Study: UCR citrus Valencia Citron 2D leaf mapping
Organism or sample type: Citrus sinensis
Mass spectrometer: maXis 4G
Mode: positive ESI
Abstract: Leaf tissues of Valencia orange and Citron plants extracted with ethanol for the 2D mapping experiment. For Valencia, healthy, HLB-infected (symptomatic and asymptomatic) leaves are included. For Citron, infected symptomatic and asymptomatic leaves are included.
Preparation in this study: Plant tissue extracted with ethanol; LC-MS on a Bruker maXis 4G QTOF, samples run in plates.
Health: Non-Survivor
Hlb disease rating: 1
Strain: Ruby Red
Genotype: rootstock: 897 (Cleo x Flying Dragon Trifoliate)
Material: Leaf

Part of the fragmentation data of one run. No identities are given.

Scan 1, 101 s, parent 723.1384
strong, >15%: 177.0535 / 233.0266 / 337.0513 / 409.0733 / 410.0777. weak, <15%: 145.0295 / 178.0569 / 199.0355 / 265.1542 / 337.0187 / 338.0525 / 411.0796.

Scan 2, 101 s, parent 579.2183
strong, >15%: 177.0547 / 265.1544 / 266.1571. weak, <15%: 145.0264 / 178.0607 / 248.1311.

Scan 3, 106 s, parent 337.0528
strong, >15%: 337.0556. weak, <15%: 97.0644 / 127.0372 / 143.0688 / 153.0544 / 195.0666 / 209.1509 / 231.0512 / 249.0544 / 255.0133 / 279.0896 / 311.1084 / 312.1861 / 322.1329.

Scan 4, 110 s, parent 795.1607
strong, >15%: 177.0564 / 199.0375 / 233.0274 / 406.1614 / 409.0745 / 410.0786. weak, <15%: 145.0271 / 162.0215 / 178.0577 / 259.1084 / 407.1598 / 407.1856 / 408.1745 / 411.0679.

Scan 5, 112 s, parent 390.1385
strong, >15%: 124.0764 / 125.0785 / 127.0402 / 303.1069 / 390.1438. weak, <15%: 134.0405 / 137.0554 / 142.0856 / 143.1053 / 145.0525 / 178.0591 / 182.0914 / 285.0970 / 304.1130.

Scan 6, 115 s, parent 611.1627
strong, >15%: 177.0538 / 323.0533 / 353.0599 / 371.0752 / 372.0744 / 395.0816 / 455.0923 / 473.1078 / 491.1204 / 575.1525 / 576.1629 / 593.1411 / 594.1480 / 611.1705.

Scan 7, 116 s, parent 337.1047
strong, >15%: 175.0405 / 176.0706 / 317.1145 / 337.1063. weak, <15%: 119.0156 / 177.0614 / 207.0705 / 271.0653 / 271.1017 / 273.0532 / 294.0651 / 303.0468 / 303.0729 / 315.0811.

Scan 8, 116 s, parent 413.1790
strong, >15%: 413.1786. weak, <15%: 85.0265 / 145.0272 / 177.0530 / 203.1156 / 233.1576 / 251.1644 / 273.0718 / 347.0491 / 365.0522 / 391.0946 / 401.1110 / 402.1009 / 411.1959.

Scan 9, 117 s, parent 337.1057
strong, >15%: 176.0714 / 207.0672 / 294.0692 / 317.1142 / 337.1041. weak, <15%: 156.1429 / 177.0768 / 201.1089 / 213.0079 / 240.1086 / 241.0399 / 246.0632 / 272.1266 / 304.0588.

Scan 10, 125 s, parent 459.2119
strong, >15%: 152.0706 / 170.0802 / 457.1660 / 459.2121. weak, <15%: 99.0082 / 169.0986 / 170.1062 / 173.1315 / 177.0556 / 203.1102 / 207.0679 / 258.0903 / 415.1972 / 456.3965.

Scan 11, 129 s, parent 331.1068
strong, >15%: 83.0491 / 149.0596 / 267.1169. weak, <15%: 85.0273 / 127.0018 / 146.0578 / 182.0485 / 183.0783 / 184.0752 / 219.0663 / 250.0685 / 288.0468 / 311.0620 / 313.0553.

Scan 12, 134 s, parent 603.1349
strong, >15%: 471.0868 / 603.1292. weak, <15%: 85.0282 / 163.0404 / 207.2288 / 219.1006 / 243.1764 / 337.1170 / 385.0334 / 435.0597 / 453.0790 / 467.1435 / 468.0787 / 501.1635.

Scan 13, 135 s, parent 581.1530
strong, >15%: 153.0191 / 273.0753 / 274.0817 / 299.0546 / 329.0646 / 353.0637 / 413.0889 / 431.0976 / 449.1082 / 450.1110 / 581.1526. weak, <15%: 129.0546 / 383.0747 / 395.0752.

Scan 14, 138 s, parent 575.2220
strong, >15%: 146.0605 / 176.0738 / 189.1017 / 207.0662 / 207.1070 / 208.0719 / 271.0644 / 557.2014 / 575.2251. weak, <15%: 175.0386 / 190.1028 / 253.1790 / 297.0968 / 558.2175.

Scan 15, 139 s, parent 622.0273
strong, >15%: 622.0305. weak, <15%: 161.1306 / 247.9344 / 267.9384 / 313.0700 / 343.0817 / 367.0741 / 427.0947 / 463.1249 / 475.9955 / 477.9882 / 540.0065 / 601.1885 / 607.1622.

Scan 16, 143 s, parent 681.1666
strong, >15%: 189.1268 / 225.1453 / 325.0685 / 337.0691 / 355.0780 / 379.0780 / 421.0907 / 543.1163 / 663.1528 / 681.1699. weak, <15%: 295.0587 / 307.0589 / 475.1287 / 664.1599.

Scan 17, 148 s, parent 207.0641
strong, >15%: 175.0399 / 179.0724 / 207.0658. weak, <15%: 85.0276 / 118.0364 / 119.0476 / 119.0867 / 147.1117 / 151.0736 / 161.1298 / 162.0072 / 163.0120 / 165.1246 / 166.0879.

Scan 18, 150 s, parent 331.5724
strong, >15%: 149.0590 / 151.0398 / 253.0319 / 310.0565 / 319.0424. weak, <15%: 95.0831 / 152.0359 / 210.0435 / 216.0081 / 281.0529 / 282.0906 / 285.0969 / 303.3708 / 313.0975.

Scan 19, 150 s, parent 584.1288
strong, >15%: 121.0299 / 177.0569 / 207.0686 / 299.0519 / 301.1093 / 313.0675 / 325.0667 / 329.0669 / 335.0514 / 353.0624 / 353.1079 / 455.0959 / 581.1437 / 584.1258.

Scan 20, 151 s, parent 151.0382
strong, >15%: 151.0379. weak, <15%: 113.9623 / 128.0224 / 130.0766 / 135.1174 / 144.9837 / 146.0254.

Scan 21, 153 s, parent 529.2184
strong, >15%: 160.0769 / 177.0541 / 203.0691 / 245.0809 / 335.0753 / 529.2214. weak, <15%: 145.0288 / 159.0710 / 191.1073 / 231.0550 / 236.0451 / 303.1380 / 493.1907 / 527.2112.

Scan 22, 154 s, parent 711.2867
strong, >15%: 136.0777 / 175.0411 / 177.0565 / 207.0641 / 325.1164 / 343.0819 / 373.1395 / 452.1819 / 480.1749 / 481.1739 / 512.2017 / 675.2659 / 693.2843 / 694.2842.

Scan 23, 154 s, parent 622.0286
strong, >15%: 622.0243. weak, <15%: 147.0433 / 177.0522 / 287.9437 / 301.0696 / 313.0684 / 331.9524 / 343.0801 / 367.0825 / 463.1230 / 464.1234 / 540.0049 / 619.1580 / 619.2275.

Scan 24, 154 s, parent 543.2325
strong, >15%: 177.0523 / 543.2349. weak, <15%: 128.0776 / 145.0249 / 160.0751 / 161.0961 / 205.1320 / 207.0647 / 247.1338 / 336.1260 / 337.1237 / 498.5121 / 507.4904 / 541.2452.

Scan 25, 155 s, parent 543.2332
strong, >15%: 177.0532 / 543.2336. weak, <15%: 135.1231 / 160.0240 / 160.0668 / 175.0806 / 176.0788 / 207.0630 / 294.1193 / 484.6821 / 498.4929 / 507.5027 / 509.9995 / 541.2123.

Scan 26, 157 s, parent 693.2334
strong, >15%: 127.0395 / 207.0677 / 369.1186 / 375.1220 / 691.2171 / 693.2276. weak, <15%: 81.0337 / 137.0827 / 151.0748 / 233.1145 / 339.1042 / 445.1893 / 643.2481 / 690.2437.

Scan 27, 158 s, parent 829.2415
strong, >15%: 153.0169 / 271.0590 / 272.0660 / 273.0742 / 433.1144 / 521.1290 / 667.1844 / 825.9578 / 827.2205. weak, <15%: 231.0529 / 249.0554 / 274.0816 / 519.1157 / 522.1293.

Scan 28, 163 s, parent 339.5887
strong, >15%: 81.0669 / 85.0185 / 131.0041 / 148.0567 / 153.0174 / 177.0131 / 219.0235 / 222.0735 / 237.0309 / 257.9927 / 273.0779 / 319.0726 / 328.0796 / 337.1055.

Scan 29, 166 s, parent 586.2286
strong, >15%: 175.0371 / 207.0647 / 218.1182 / 380.1707 / 381.1720 / 586.2321. weak, <15%: 147.0418 / 174.0895 / 273.0792 / 369.1251 / 380.1255 / 382.1708 / 440.2821 / 567.2032.

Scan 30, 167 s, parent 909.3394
strong, >15%: 273.0757 / 274.0791. weak, <15%: 147.0646 / 153.0178 / 419.1345 / 581.1866.

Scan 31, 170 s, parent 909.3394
strong, >15%: 273.0752 / 274.0793. weak, <15%: 85.0269 / 129.0545 / 153.0167 / 177.0547 / 207.0703 / 227.1612 / 231.0723 / 271.0633 / 418.1133 / 435.1278 / 475.2198 / 581.1780.

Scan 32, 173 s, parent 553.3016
strong, >15%: 86.0976 / 137.0598 / 165.0546 / 188.1437 / 207.0655 / 208.0744 / 247.2110 / 271.0641 / 271.1318 / 295.1608 / 383.2000 / 424.2233 / 537.4799 / 553.3068.

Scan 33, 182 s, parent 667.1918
strong, >15%: 153.0180 / 273.0750. weak, <15%: 85.0276 / 129.0540 / 147.0445 / 147.0618 / 167.0695 / 205.0828 / 249.0612 / 265.1083 / 274.0786 / 315.0861 / 401.1601 / 521.1284.

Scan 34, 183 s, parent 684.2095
strong, >15%: 153.0179 / 273.0760 / 347.0390 / 377.0882. weak, <15%: 127.0366 / 129.0563 / 147.0655 / 231.0500 / 274.0795 / 319.0434 / 362.0613 / 378.0908 / 419.1292 / 521.1256.

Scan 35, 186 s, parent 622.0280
strong, >15%: 317.0662 / 622.0290. weak, <15%: 127.0381 / 177.0540 / 207.0663 / 305.2458 / 318.0705 / 323.2594 / 341.2689 / 369.1194 / 393.9691 / 475.9968 / 540.0051 / 558.0176.

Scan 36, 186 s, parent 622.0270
strong, >15%: 622.0285. weak, <15%: 146.0043 / 175.0383 / 207.0657 / 245.9429 / 305.0721 / 305.2537 / 317.0647 / 323.2595 / 331.9510 / 455.9868 / 475.9920 / 540.0082 / 558.0208.

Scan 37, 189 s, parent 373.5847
strong, >15%: 147.0428 / 153.0187 / 203.0217 / 273.0750 / 274.0760. weak, <15%: 98.9767 / 112.9891 / 154.0234 / 170.9966 / 213.0067 / 329.0359 / 347.0392 / 353.0692 / 365.0696.

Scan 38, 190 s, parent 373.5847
strong, >15%: 153.0173 / 189.0049 / 273.0767 / 274.0818. weak, <15%: 171.0317 / 182.9960 / 219.0165 / 221.0310 / 237.0299 / 243.0255 / 261.0334 / 319.0714 / 347.0557 / 365.0756.

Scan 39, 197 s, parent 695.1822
strong, >15%: 301.0705 / 302.0763 / 695.1840. weak, <15%: 153.0190 / 177.0553 / 258.0519 / 286.0468 / 303.0818.

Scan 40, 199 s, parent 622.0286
strong, >15%: 622.0280. weak, <15%: 147.0792 / 148.0512 / 207.0650 / 243.9439 / 245.9363 / 267.9435 / 289.9439 / 317.1044 / 337.1056 / 393.9683 / 413.9755 / 540.0093 / 558.0099.

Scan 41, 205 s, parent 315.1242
strong, >15%: 105.0345 / 149.0594 / 150.0617. weak, <15%: 137.1004 / 145.0305 / 149.0258 / 150.0312 / 173.0156 / 235.0094 / 241.0892 / 270.0393 / 276.8784 / 295.2062 / 313.1044.

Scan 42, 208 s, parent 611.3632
strong, >15%: 137.1303 / 291.2679 / 307.2604 / 309.2784 / 325.2735 / 327.2886 / 328.2922 / 345.2996. weak, <15%: 165.1282 / 207.0612 / 273.2598 / 292.2687 / 297.2759 / 575.3505.

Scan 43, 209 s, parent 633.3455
strong, >15%: 289.0568 / 331.0807 / 631.3309 / 633.3411. weak, <15%: 207.0655 / 316.0642 / 365.2602 / 367.2787 / 368.2903 / 383.2718 / 385.2966 / 456.1645 / 587.3494 / 631.2440.

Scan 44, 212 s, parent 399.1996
strong, >15%: 149.0666 / 165.0877 / 167.1111 / 189.0225 / 237.1449 / 238.0681 / 263.0015 / 272.0720 / 345.6551 / 399.2042. weak, <15%: 171.1213 / 253.0938 / 271.8083 / 302.2489.

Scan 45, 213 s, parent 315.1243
strong, >15%: 105.0333 / 149.0596 / 162.0548. weak, <15%: 149.0163 / 150.0609 / 151.0668 / 161.0594 / 177.0587 / 184.0826 / 220.8915 / 255.0826 / 257.1063 / 278.9882 / 299.9593.

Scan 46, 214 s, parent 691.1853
strong, >15%: 175.0405 / 207.0648. weak, <15%: 133.1034 / 147.0420 / 176.0406 / 208.0703 / 210.0881 / 273.1621 / 689.2500.

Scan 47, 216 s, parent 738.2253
strong, >15%: 175.0392 / 207.0661. weak, <15%: 85.0296 / 127.0373 / 164.0840 / 176.0399 / 193.0845 / 208.0663 / 271.2032 / 287.0943 / 413.1679 / 541.2736 / 721.2105 / 736.4094.

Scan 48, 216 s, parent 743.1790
strong, >15%: 177.0535 / 207.0673 / 208.0728 / 287.0851 / 743.1792. weak, <15%: 175.0391 / 175.0600 / 237.1650 / 273.0767 / 288.0913 / 323.1090 / 728.0906 / 741.2859 / 741.3613.

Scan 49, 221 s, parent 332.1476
strong, >15%: 149.0598. weak, <15%: 94.0714 / 105.0310 / 109.0244 / 124.0764 / 135.1110 / 150.0659 / 163.0383 / 215.9811 / 216.9907 / 304.1206.

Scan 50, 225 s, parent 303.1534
strong, >15%: 303.1515. weak, <15%: 185.0627 / 186.0835 / 197.0750 / 214.0809 / 220.0657 / 250.1134 / 265.1147 / 275.1215 / 287.1446 / 288.1501 / 289.0237 / 289.1539 / 294.1420.

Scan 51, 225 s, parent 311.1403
strong, >15%: 311.1380. weak, <15%: 155.0099 / 180.0323 / 211.0321 / 214.0720 / 263.1171 / 269.9339 / 274.1186 / 275.0983 / 277.1960 / 280.1367 / 296.1047 / 296.1408 / 302.1460.

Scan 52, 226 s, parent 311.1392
strong, >15%: 302.1380 / 311.1398. weak, <15%: 93.0688 / 149.0619 / 182.0862 / 192.0594 / 224.0545 / 225.0678 / 256.2939 / 260.1128 / 265.2687 / 297.1301 / 304.0888 / 306.0246.

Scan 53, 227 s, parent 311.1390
strong, >15%: 311.1395. weak, <15%: 158.0106 / 183.0898 / 193.0009 / 209.0789 / 214.0791 / 232.0867 / 266.1296 / 270.8875 / 284.0811 / 284.1092 / 290.1093 / 295.1358 / 302.1379.

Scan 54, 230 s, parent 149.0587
strong, >15%: 132.0054 / 149.0600. weak, <15%: 105.0341 / 130.0108 / 131.0735 / 133.0429.

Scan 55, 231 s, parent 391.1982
strong, >15%: 187.0981 / 373.1828. weak, <15%: 105.0345 / 111.0408 / 141.0895 / 143.0954 / 162.0540 / 163.0700 / 218.0037 / 245.1303 / 351.1162 / 352.0898 / 353.1142 / 373.0573.

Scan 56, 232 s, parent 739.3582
strong, >15%: 739.3562. weak, <15%: 159.0922 / 177.0524 / 209.0889 / 217.0931 / 256.1412 / 284.1439 / 306.1725 / 314.1546 / 353.1988 / 381.1897 / 642.3151 / 683.3300 / 711.3594.

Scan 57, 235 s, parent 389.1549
strong, >15%: 389.1552. weak, <15%: 91.0371 / 129.0512 / 130.0654 / 174.0452 / 177.0552 / 219.0080 / 272.1605 / 287.0998 / 307.1169 / 374.1929 / 376.6522 / 379.1351 / 387.2066.

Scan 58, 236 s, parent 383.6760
strong, >15%: 368.6706 / 370.1882 / 374.6712 / 375.1791 / 376.6689 / 381.6794 / 383.6746. weak, <15%: 146.0607 / 217.1030 / 244.9879 / 264.8623 / 284.1192 / 304.1381 / 337.8276.

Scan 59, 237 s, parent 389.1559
strong, >15%: 130.0630 / 389.1562. weak, <15%: 86.8908 / 201.0936 / 230.0657 / 271.2093 / 283.1017 / 325.1330 / 349.2480 / 370.6816 / 375.1555 / 376.6783 / 378.1518 / 387.1786.

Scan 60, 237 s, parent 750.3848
strong, >15%: 732.3631 / 750.3810. weak, <15%: 162.0612 / 207.0675 / 229.0339 / 229.1090 / 313.1382 / 405.9770 / 594.0944 / 609.2965 / 722.3558 / 744.8729 / 747.2961 / 748.8602.

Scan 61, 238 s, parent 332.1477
strong, >15%: 105.0334 / 149.0598 / 150.0648. weak, <15%: 89.0579 / 109.0239 / 127.0997 / 130.9243 / 167.0517 / 167.0709 / 200.0047 / 201.1520 / 211.0869 / 225.0466 / 270.8880.

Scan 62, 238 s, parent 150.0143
strong, >15%: 95.0864 / 99.0016 / 105.0366 / 122.0215 / 132.0023 / 137.0557 / 140.9453 / 150.0119. weak, <15%: 104.0141.

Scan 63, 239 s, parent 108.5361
strong, >15%: 87.0062 / 98.5122. weak, <15%: 97.5141 / 99.0148 / 99.1047 / 101.7767.

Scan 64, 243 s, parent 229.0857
strong, >15%: 175.0369 / 229.0837. weak, <15%: 131.0485 / 163.9455 / 168.0548 / 169.0449 / 173.0989 / 183.0794 / 187.0403 / 188.0408 / 201.0573 / 204.9682 / 207.0772 / 211.0875.

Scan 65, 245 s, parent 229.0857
strong, >15%: 229.0833. weak, <15%: 110.1288 / 137.1024 / 149.0608 / 159.0418 / 161.1131 / 169.1259 / 173.0951 / 175.0409 / 181.9548 / 194.0569 / 201.0540 / 204.9806 / 213.0482.

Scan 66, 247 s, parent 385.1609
strong, >15%: 194.1286 / 385.1642. weak, <15%: 80.9476 / 93.0746 / 123.0386 / 177.0589 / 193.1015 / 214.0263 / 215.0357 / 249.7608 / 260.9290 / 326.9306 / 351.0173 / 383.2672.

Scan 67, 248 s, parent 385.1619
strong, >15%: 125.0646 / 385.1620. weak, <15%: 148.0526 / 160.9029 / 167.0726 / 173.0067 / 216.0347 / 217.0404 / 218.0962 / 222.0271 / 229.1405 / 286.0655 / 361.0810 / 383.1824.

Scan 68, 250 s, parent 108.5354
strong, >15%: 78.0006 / 87.0061 / 90.9505 / 96.0092 / 107.0203.

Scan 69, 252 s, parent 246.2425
strong, >15%: 246.2441. weak, <15%: 88.0728 / 99.1132 / 102.0947 / 142.9688 / 164.9853 / 189.0585 / 228.2351 / 229.2399.

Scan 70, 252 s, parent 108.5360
strong, >15%: 88.0064 / 95.0115 / 96.0115 / 99.9798.

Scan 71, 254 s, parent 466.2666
strong, >15%: 187.1005 / 245.1384 / 431.2291 / 432.2332. weak, <15%: 213.0387 / 227.0881 / 302.1033 / 314.2641 / 341.1864 / 341.2105 / 355.4063 / 367.1066 / 373.1789 / 433.2212.

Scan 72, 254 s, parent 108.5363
strong, >15%: 86.0055 / 87.0046 / 96.0096 / 97.0308. weak, <15%: 84.9551.

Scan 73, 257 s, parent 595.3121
strong, >15%: 128.1057 / 146.0587 / 231.1489 / 259.1413 / 301.1484 / 440.2240 / 442.2372 / 595.3128. weak, <15%: 86.0954 / 119.0746 / 233.0774 / 270.1153 / 273.2578 / 275.1370.

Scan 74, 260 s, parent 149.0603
strong, >15%: 149.0598. weak, <15%: 87.0415 / 93.9689 / 105.0318 / 130.0041 / 132.0046 / 140.0276 / 144.9561.

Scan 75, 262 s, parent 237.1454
strong, >15%: 237.1487. weak, <15%: 89.0598 / 121.0977 / 134.9020 / 163.0788 / 169.9301 / 175.1550 / 177.0657 / 183.9094 / 195.1246 / 195.9665 / 234.9167.

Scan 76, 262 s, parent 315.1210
strong, >15%: 149.0601 / 150.0618. weak, <15%: 95.0855 / 223.0967 / 237.1338 / 241.0527 / 246.0658 / 250.0464 / 259.1236 / 263.0027 / 264.1313 / 271.1223 / 284.9186 / 296.1872.

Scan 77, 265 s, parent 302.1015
strong, >15%: 241.0742 / 269.0663 / 302.1038. weak, <15%: 151.9096 / 197.0798 / 199.0557 / 216.0592 / 237.0086 / 242.0720 / 244.9796 / 258.0699 / 259.0779 / 275.2018 / 276.9359.

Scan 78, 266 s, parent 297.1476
strong, >15%: 93.0699 / 135.1158 / 163.0364 / 175.0420 / 189.0538 / 199.0405 / 229.0811 / 297.1502. weak, <15%: 135.0426 / 164.0420 / 173.0595 / 238.1567 / 255.0965 / 295.1645.

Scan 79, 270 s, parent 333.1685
strong, >15%: 135.1160 / 149.0587 / 163.0392. weak, <15%: 93.0705 / 97.0661 / 105.0441 / 149.0332 / 150.0625 / 154.1219 / 175.0345 / 185.0377 / 213.0425 / 255.1044 / 313.1520.

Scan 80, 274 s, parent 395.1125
strong, >15%: 132.0514 / 264.1188 / 265.1466 / 300.9483 / 315.1110 / 331.6716 / 340.6607 / 355.1196 / 363.6759 / 381.2263 / 382.1857 / 382.6991 / 387.6782 / 393.2892.

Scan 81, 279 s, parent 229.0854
strong, >15%: 229.0874. weak, <15%: 145.9438 / 152.0534 / 159.0425 / 173.0611 / 175.0435 / 176.0432 / 187.0387 / 198.1324 / 204.9672 / 213.0565 / 216.0867 / 224.0418 / 224.9337.

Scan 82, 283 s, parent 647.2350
strong, >15%: 151.0745 / 337.1070 / 431.1609 / 472.1664 / 483.1937 / 496.2059 / 529.2103 / 531.1909 / 605.2217 / 606.2250 / 629.2256 / 630.2314 / 645.0006 / 647.2327.

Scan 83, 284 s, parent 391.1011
strong, >15%: 361.0573 / 362.0630 / 391.1040. weak, <15%: 134.0293 / 170.0265 / 195.0340 / 203.1698 / 218.9552 / 228.0598 / 327.2256 / 333.0661 / 347.0410 / 354.9853 / 359.2063.

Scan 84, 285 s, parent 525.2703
strong, >15%: 121.0641 / 133.0997 / 140.9997 / 277.2153 / 344.1350 / 499.0211. weak, <15%: 113.0878 / 118.0711 / 207.1371 / 254.1458 / 256.9539 / 409.6925 / 474.3820 / 482.4749.

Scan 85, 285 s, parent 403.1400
strong, >15%: 373.0942 / 403.1385. weak, <15%: 145.1008 / 193.0137 / 201.1116 / 241.0854 / 259.9836 / 284.0645 / 308.9177 / 327.0621 / 331.0685 / 339.1721 / 343.1113 / 387.1436.

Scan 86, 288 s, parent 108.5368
strong, >15%: 81.0712 / 86.0075 / 87.0041 / 89.0328 / 96.0144 / 98.0113 / 106.9572.

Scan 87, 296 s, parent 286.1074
strong, >15%: 253.0790 / 271.0828 / 286.1088. weak, <15%: 90.9773 / 111.1058 / 135.0830 / 144.0831 / 150.1331 / 177.0128 / 201.0406 / 220.1247 / 235.0506 / 240.0611 / 254.0714.

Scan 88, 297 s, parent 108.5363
strong, >15%: 87.0047 / 87.0906 / 96.0100 / 105.0148.

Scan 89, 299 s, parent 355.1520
strong, >15%: 117.0561 / 153.1265 / 203.0333 / 215.0314 / 286.9205 / 355.1540. weak, <15%: 115.0755 / 135.1119 / 220.9187 / 257.0779 / 286.8651 / 307.2452 / 313.0342 / 322.1655.

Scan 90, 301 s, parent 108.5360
strong, >15%: 87.0036 / 93.0215 / 96.0089 / 105.0146 / 105.0316. weak, <15%: 87.0305.

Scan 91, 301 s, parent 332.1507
strong, >15%: 149.0601 / 150.0628 / 153.1275. weak, <15%: 105.0337 / 154.1324 / 163.0362 / 167.0368 / 169.1248 / 192.9782 / 250.0243 / 250.1016 / 262.9880 / 309.1518 / 329.9949.
